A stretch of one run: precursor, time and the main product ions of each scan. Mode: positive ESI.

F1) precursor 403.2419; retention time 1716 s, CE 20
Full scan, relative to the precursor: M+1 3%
160.9641 <475> | 165.2784 <225> | 245.6548 <225> | 403.2427 <999>

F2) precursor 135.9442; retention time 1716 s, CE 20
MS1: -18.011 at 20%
86.9618 <999> | 91.2551 <999> | 116.3602 <999>

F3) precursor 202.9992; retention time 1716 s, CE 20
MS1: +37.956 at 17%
56.9429 <999> | 67.0552 <488> | 129.0017 <119> | 139.0143 <107> | 143.0009 <321>

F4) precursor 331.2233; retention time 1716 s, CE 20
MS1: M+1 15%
55.9337 <352> | 57.0697 <661> | 95.0320 <127> | 120.9572 <703> | 130.9786 <999> | 150.9148 <127> | 165.8993 <141> | 211.9797 <647> | 231.0065 <633> | 288.1000 <366> | 313.2739 <422> | 331.2196 <450>

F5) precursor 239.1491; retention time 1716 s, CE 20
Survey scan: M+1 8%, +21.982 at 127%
44.0163 <355> | 45.0328 <999> | 46.0364 <253> | 143.0381 <475> | 172.9591 <54>

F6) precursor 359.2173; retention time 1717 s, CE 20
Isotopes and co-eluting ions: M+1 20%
206.8344 <483> | 210.8755 <383> | 341.3051 <549> | 359.2180 <999>

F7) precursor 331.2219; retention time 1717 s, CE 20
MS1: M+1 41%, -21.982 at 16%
52.0015 <164> | 55.9357 <436> | 74.1085 <164> | 106.8514 <164> | 130.9763 <836> | 150.9113 <708> | 150.9267 <545> | 154.9774 <926> | 167.9161 <418> | 190.8101 <164> | 191.9542 <999> | 331.2257 <618>

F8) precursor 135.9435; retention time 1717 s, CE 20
43.4413 <204> | 60.9858 <999> | 110.6671 <204>

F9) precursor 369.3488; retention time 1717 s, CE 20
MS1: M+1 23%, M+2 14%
57.0700 <703> | 227.1241 <999> | 300.2410 <92> | 342.0279 <92> | 343.0286 <92> | 369.3530 <265>

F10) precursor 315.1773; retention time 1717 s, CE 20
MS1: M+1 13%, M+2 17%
57.0726 <999> | 65.9979 <214> | 106.2284 <214> | 170.4875 <214> | 256.9506 <500> | 273.4946 <214>

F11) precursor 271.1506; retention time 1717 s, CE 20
43.0550 <375> | 57.0694 <999> | 112.9658 <510> | 132.9121 <385> | 145.0681 <94> | 170.9640 <94> | 212.9509 <427> | 212.9986 <395> | 246.9727 <250>

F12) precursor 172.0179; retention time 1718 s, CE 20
104.6050 <999> | 169.4425 <999>

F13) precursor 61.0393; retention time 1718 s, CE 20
43.9827 <999>

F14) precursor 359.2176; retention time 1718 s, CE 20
55.9348 <999> | 205.9357 <195> | 227.1643 <695> | 244.8944 <608> | 329.8635 <500> | 359.2192 <369>

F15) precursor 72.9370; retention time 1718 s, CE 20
55.9346 <999>

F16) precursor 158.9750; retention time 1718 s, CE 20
51.8814 <130> | 52.0184 <391> | 55.9356 <449> | 56.9411 <999> | 95.3847 <130> | 126.6879 <130>

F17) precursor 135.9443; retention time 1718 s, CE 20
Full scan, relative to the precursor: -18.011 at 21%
43.5927 <999> | 126.6101 <999>

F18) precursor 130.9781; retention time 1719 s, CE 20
43.0179 <999> | 50.9460 <184> | 68.7221 <184> | 98.9822 <775>

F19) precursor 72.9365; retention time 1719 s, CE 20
61.7008 <999>

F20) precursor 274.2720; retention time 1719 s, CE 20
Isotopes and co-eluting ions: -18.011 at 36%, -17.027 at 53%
90.0848 <200> | 158.9723 <733> | 197.8895 <999> | 274.2702 <666>

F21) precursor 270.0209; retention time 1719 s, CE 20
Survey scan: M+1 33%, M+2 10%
43.0567 <792> | 45.0341 <999> | 77.0295 <110> | 114.9690 <110> | 122.9525 <512> | 125.8754 <110> | 160.1978 <110> | 174.9741 <390> | 183.1725 <646> | 188.0307 <402> | 203.9396 <439>

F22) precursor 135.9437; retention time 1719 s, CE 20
53.0371 <999> | 71.9290 <531> | 75.3558 <281> | 124.8073 <281>

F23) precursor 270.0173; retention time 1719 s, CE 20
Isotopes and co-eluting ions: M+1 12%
53.0371 <368> | 56.9646 <448> | 73.0263 <482> | 86.0876 <103> | 150.9134 <264> | 177.0051 <448> | 213.1198 <999>

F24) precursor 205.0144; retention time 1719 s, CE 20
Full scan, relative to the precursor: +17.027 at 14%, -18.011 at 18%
152.1841 <999>

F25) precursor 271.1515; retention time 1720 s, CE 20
43.0535 <676> | 55.0567 <492> | 55.9346 <999> | 57.0686 <676> | 69.0679 <859> | 83.0409 <127> | 96.8888 <141> | 150.9357 <591> | 254.2442 <676>

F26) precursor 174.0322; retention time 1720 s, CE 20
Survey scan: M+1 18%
63.6794 <500> | 68.3078 <999> | 99.0449 <500> | 132.0724 <500> | 160.5003 <500>

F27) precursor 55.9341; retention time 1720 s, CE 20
46.6326 <360> | 55.9346 <999>

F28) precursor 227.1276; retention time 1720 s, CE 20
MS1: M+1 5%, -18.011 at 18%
53.0383 <999> | 59.5228 <204> | 82.7461 <204> | 91.9079 <204> | 104.6146 <204> | 184.9697 <500>

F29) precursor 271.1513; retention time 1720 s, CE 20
43.0538 <628> | 45.0352 <999> | 106.5494 <128> | 106.9976 <128> | 131.0862 <128> | 150.9133 <471> | 176.9276 <528> | 197.8538 <485> | 204.9426 <614> | 228.2906 <128> | 242.8791 <128>

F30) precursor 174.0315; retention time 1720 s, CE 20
53.9381 <999> | 127.8013 <204>

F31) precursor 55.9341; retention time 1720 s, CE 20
55.9346 <999>

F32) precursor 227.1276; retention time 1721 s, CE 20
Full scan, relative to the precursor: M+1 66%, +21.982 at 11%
46.0665 <999> | 57.0700 <660> | 97.9686 <161> | 150.0780 <161> | 186.9904 <660>

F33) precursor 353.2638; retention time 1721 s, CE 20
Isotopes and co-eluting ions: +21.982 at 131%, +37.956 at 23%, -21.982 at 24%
41.0381 <999> | 43.0217 <810> | 57.0690 <913> | 71.0904 <637> | 276.2097 <155> | 283.6859 <155>

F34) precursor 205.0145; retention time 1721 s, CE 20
44.8974 <187> | 71.9650 <999> | 123.5201 <187> | 184.9387 <437>

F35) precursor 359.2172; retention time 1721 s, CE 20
57.0702 <787> | 61.0385 <999> | 70.0602 <91> | 296.9331 <383> | 298.1913 <303> | 300.7804 <91> | 316.9576 <515>

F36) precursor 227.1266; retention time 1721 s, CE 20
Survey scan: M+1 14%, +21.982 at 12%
41.0398 <999> | 45.0329 <999> | 182.9839 <203> | 194.0193 <130>

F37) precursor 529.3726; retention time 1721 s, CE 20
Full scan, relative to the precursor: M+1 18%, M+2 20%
45.0415 <945> | 263.7831 <243> | 265.2862 <243> | 295.1158 <243> | 321.6957 <243> | 440.4075 <243> | 500.7528 <999> | 511.0792 <567>

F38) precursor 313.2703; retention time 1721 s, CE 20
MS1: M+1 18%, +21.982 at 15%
57.0692 <908> | 72.0860 <590> | 97.1056 <999> | 103.9392 <818> | 177.0551 <204> | 195.1220 <204> | 205.0131 <409> | 304.2522 <204>

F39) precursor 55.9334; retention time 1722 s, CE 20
42.9836 <97> | 53.9386 <236> | 55.9346 <999>

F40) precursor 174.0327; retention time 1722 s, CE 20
52.6336 <999> | 61.8861 <999> | 81.7057 <999>

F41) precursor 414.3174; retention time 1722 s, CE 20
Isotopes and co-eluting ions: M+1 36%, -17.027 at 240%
49.9081 <195> | 127.0278 <195> | 255.0649 <195> | 264.8666 <195> | 271.1504 <999>

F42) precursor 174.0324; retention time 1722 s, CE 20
45.8119 <999> | 60.1965 <999> | 77.5767 <999> | 151.2510 <999> | 162.4095 <999>

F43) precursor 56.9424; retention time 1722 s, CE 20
47.3328 <333> | 56.9413 <999>

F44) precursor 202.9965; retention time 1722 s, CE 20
43.9400 <999> | 60.4968 <999> | 70.6151 <999> | 82.2893 <999> | 160.2893 <999>

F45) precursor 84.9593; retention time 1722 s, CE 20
46.8539 <999> | 47.2766 <999> | 65.4983 <999>

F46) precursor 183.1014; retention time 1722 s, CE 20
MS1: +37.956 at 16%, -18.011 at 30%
61.4221 <999>

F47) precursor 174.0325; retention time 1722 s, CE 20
100.2027 <209> | 103.8348 <209> | 116.8898 <209> | 122.8363 <209> | 139.9495 <999>

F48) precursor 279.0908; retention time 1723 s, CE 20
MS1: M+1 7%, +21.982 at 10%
43.0537 <999> | 102.9479 <773> | 117.9358 <698> | 118.9408 <584> | 122.0571 <170> | 136.9593 <792> | 142.9724 <698> | 150.9876 <811> | 158.9744 <942> | 166.8217 <170> | 176.9837 <886> | 179.0023 <829> | 194.0412 <170> | 197.0021 <452> | 245.2222 <735>

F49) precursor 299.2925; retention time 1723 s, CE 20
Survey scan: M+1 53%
57.0713 <777> | 71.0868 <166> | 73.0289 <999> | 108.9198 <166> | 183.0763 <166> | 205.8863 <703>

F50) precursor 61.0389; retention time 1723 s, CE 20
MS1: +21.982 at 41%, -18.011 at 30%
60.9867 <999>

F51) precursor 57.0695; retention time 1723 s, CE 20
56.9362 <999>

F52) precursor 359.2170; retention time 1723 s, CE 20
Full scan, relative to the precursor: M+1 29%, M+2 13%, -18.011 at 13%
55.9344 <381> | 72.0886 <999> | 76.0230 <164> | 126.0289 <690> | 148.8463 <164> | 190.9123 <345> | 193.8463 <690> | 347.0107 <164>

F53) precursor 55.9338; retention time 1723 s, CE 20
55.9343 <999>

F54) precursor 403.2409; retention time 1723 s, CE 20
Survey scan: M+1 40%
82.9433 <885> | 184.8905 <257> | 269.7025 <257> | 277.0201 <257> | 283.1303 <257> | 295.9218 <685> | 403.2446 <999>

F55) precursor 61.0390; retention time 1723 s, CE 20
43.9836 <999>

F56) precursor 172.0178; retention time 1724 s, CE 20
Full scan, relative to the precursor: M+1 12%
53.9300 <999> | 62.7771 <999> | 62.8904 <999> | 143.2226 <999> | 148.3080 <999>

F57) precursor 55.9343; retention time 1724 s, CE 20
49.5268 <132> | 55.9356 <999>

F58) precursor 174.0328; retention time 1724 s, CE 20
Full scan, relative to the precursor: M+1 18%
60.9857 <999>

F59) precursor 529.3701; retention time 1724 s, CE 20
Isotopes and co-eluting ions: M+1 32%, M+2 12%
43.0542 <343> | 279.0695 <281> | 291.2327 <937> | 364.2419 <281> | 464.7716 <718> | 487.8311 <999>

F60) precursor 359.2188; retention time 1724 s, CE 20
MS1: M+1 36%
57.0333 <999> | 207.8642 <524> | 301.0990 <884> | 304.3400 <147> | 341.3000 <344>

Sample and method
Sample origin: Homo sapiens
MS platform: Bruker TIMS tof MS
Study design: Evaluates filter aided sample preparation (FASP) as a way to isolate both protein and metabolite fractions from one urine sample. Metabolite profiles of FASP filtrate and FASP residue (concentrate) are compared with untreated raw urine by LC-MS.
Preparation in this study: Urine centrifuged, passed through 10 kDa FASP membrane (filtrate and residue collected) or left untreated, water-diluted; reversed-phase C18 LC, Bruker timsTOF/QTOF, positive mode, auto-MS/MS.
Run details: extract: FASP residue (concentrate); material: urine; chromatography: Reversed phase; Bruker Intensity Solo 1.8 C18-2 (2.1 × 100 mm 1.8 μm 90 Å)
Study: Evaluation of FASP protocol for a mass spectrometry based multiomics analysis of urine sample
